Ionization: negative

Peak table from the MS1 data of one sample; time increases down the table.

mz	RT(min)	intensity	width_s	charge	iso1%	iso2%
1268.682	0.72	2.5e1	2	-	-	-
924.764	0.72	2.4e1	3	-	-	-
428.920	0.73	4.1e1	3	-	-	-
1363.705	0.73	3.9e1	4	-	-	-
1253.719	0.73	2.5e1	3	-	-	-
1368.678	0.73	2.2e1	3	-	-	-
1281.680	0.73	2.0e1	3	-	-	-
1038.728	0.74	2.9e1	3	-	-	-
216.970	0.74	2.5e1	3	-	-	-
517.141	0.87	3.5e1	3	-	-	-
535.768	0.88	7.1e0	3	-	-	-
535.041	0.90	3.9e1	4	-	-	-
362.724	0.92	4.1e1	8	-	-	-
211.903	0.92	3.8e1	7	-	-	-
644.030	0.92	2.5e1	3	-	-	-
195.910	0.93	3.7e1	6	-	-	-
607.070	0.93	2.8e1	5	-	-	-
129.019	0.94	3.0e1	6	-	-	-
758.086	0.94	2.8e1	4	-	-	-
378.012	0.95	4.0e1	3	-	-	-
129.023	0.95	3.9e1	4	-	-	-
956.098	0.95	3.8e1	3	-	-	-
458.029	0.95	3.2e1	4	-	-	-
725.105	0.95	2.4e1	3	-	-	-
117.023	0.95	1.6e1	3	-	-	-
101.026	0.96	3.7e1	3	-	-	-
798.021	0.96	3.1e1	4	-	-	-
149.916	0.96	2.3e1	8	-	-	-
798.048	0.96	2.2e1	5	-	-	-
700.978	0.99	2.9e1	5	-	-	-
143.001	0.99	2.5e1	5	-	-	-
662.878	1.00	2.6e1	6	-	-	-
664.869	1.00	1.7e1	4	-	-	-
661.890	1.01	2.6e1	3	-	-	-
116.931	1.01	1.1e1	3	-	-	-
259.021	1.01	3.0e1	5	-	-	-
379.092	1.01	2.6e1	3	-	-	-
699.847	1.01	2.0e1	4	-	-	-
299.032	1.01	1.2e1	8	-	-	-
129.021	1.01	1.1e1	3	-	-	-
992.050	1.02	2.2e1	5	-	-	-
833.775	1.02	1.8e1	3	-	-	-
270.848	1.02	1.8e1	4	-	-	-
261.082	1.02	1.7e1	5	-	-	-
713.924	1.02	1.2e1	3	-	-	-
950.986	1.03	3.0e1	4	-	-	-
477.032	1.03	2.2e1	3	-	-	-
617.963	1.04	2.6e1	5	-	-	-
712.812	1.05	1.4e1	7	-	-	-
601.121	1.05	1.1e1	6	-	-	-
524.969	1.06	3.6e1	3	-	-	-
576.877	1.06	2.2e1	8	-	-	-
503.174	1.06	1.3e1	5	-	-	-
733.918	1.06	5.1e0	4	-	-	-
324.878	1.07	1.2e1	3	-	-	-
342.120	1.07	3.2e1	5	-	-	-
248.853	1.07	2.2e1	8	-	-	-
549.060	1.07	1.8e1	3	-	-	-
509.964	1.07	1.4e1	4	-	-	-
384.776	1.07	1.2e1	3	-	-	-
167.024	1.07	1.0e1	5	-	-	-
492.992	1.08	1.4e1	4	-	-	-
247.848	1.09	3.8e1	11	-	-	-
168.894	1.09	1.8e1	4	-	-	-
183.017	1.09	1.5e1	11	-	-	-
167.891	1.09	1.4e1	2	-	-	-
145.019	1.09	1.3e1	5	-	-	-
644.032	1.09	9.1e0	5	-	-	-
134.870	1.10	1.2e1	5	-	-	-
602.011	1.10	5.3e0	3	-	-	-
561.927	1.11	2.9e1	7	-	-	-
617.974	1.11	2.1e1	5	-	-	-
383.773	1.11	1.7e1	8	-	-	-
263.953	1.12	1.4e1	4	-	-	-
145.016	1.12	9.1e0	6	-	-	-
779.085	1.12	6.1e0	5	-	-	-
488.991	1.12	2.9e1	4	-	-	-
116.930	1.13	1.4e1	6	-	-	-
183.022	1.13	1.4e1	3	-	-	-
261.073	1.13	1.3e1	5	-	-	-
116.010	1.13	6.1e0	4	-	-	-
152.901	1.14	2.3e1	3	-	-	-
112.990	1.14	1.8e1	21	-	-	-
461.976	1.14	1.2e1	4	-	-	-
541.920	1.14	8.2e0	4	-	-	-
137.013	1.15	3.6e1	7	-	-	-
524.965	1.15	1.9e1	4	-	-	-
340.921	1.15	6.1e0	2	-	-	-
643.189	1.16	1.1e1	4	-	-	-
547.940	1.16	1.0e1	5	-	-	-
392.037	1.17	3.0e1	4	-	-	-
567.075	1.17	8.1e0	4	-	-	-
560.026	1.18	3.2e1	7	-	-	-
142.998	1.18	2.4e1	4	-	-	-
456.958	1.18	1.4e1	4	-	-	-
272.942	1.18	7.1e0	6	-	-	-
323.038	1.19	2.6e1	4	-	-	-
597.964	1.19	1.1e1	5	-	-	-
195.037	1.19	1.1e1	4	-	-	-
773.053	1.19	1.0e1	2	-	-	-
